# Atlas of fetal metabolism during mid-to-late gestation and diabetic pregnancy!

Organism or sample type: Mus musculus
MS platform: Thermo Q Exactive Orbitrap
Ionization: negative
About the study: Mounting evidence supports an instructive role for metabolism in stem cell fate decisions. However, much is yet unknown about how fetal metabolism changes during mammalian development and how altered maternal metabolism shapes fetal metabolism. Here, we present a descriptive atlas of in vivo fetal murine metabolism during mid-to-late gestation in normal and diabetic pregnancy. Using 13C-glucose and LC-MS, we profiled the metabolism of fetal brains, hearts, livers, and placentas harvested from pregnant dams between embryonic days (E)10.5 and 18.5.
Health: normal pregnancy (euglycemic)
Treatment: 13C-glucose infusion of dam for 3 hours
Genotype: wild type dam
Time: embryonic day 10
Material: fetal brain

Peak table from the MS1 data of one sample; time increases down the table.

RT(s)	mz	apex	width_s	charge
449	270.028	3.0e4	22	-
449	125.034	2.9e4	19	-
449	280.080	2.8e4	28	-
449	94.955	2.7e4	41	-
449	185.075	2.5e4	18	-
449	246.961	2.1e4	28	-
449	334.044	2.1e4	19	-
449	249.149	2.0e4	31	-
452	787.115	2.1e5	19	1
452	540.053	2.1e5	19	1
452	127.050	2.1e5	25	1
452	665.110	2.0e5	19	1
452	148.071	1.9e5	19	-
452	124.015	1.7e5	22	-
452	298.022	1.4e5	19	-
452	349.065	1.1e5	16	-
452	359.042	1.1e5	16	-
452	351.072	8.9e4	19	-
452	121.039	7.8e4	25	-
452	73.568	7.6e4	19	-
452	175.087	7.1e4	13	-
452	183.031	6.2e4	13	-
452	146.058	6.1e4	19	-
452	149.074	4.7e4	19	-
452	315.049	4.5e4	19	-
452	129.091	4.1e4	556	-
452	112.987	3.5e4	50	-
452	94.991	3.3e4	25	-
452	143.070	3.2e4	134	-
452	111.019	3.1e4	107	-
452	241.011	3.1e4	40	-
452	117.054	2.9e4	69	-
452	73.567	1.9e4	16	-
452	182.978	1.8e4	22	-
455	113.034	2.0e5	22	-
455	521.032	1.5e5	19	-
455	379.068	1.1e5	16	-
455	320.065	1.1e5	38	-
455	182.990	1.0e5	62	-
455	646.047	7.8e4	22	-
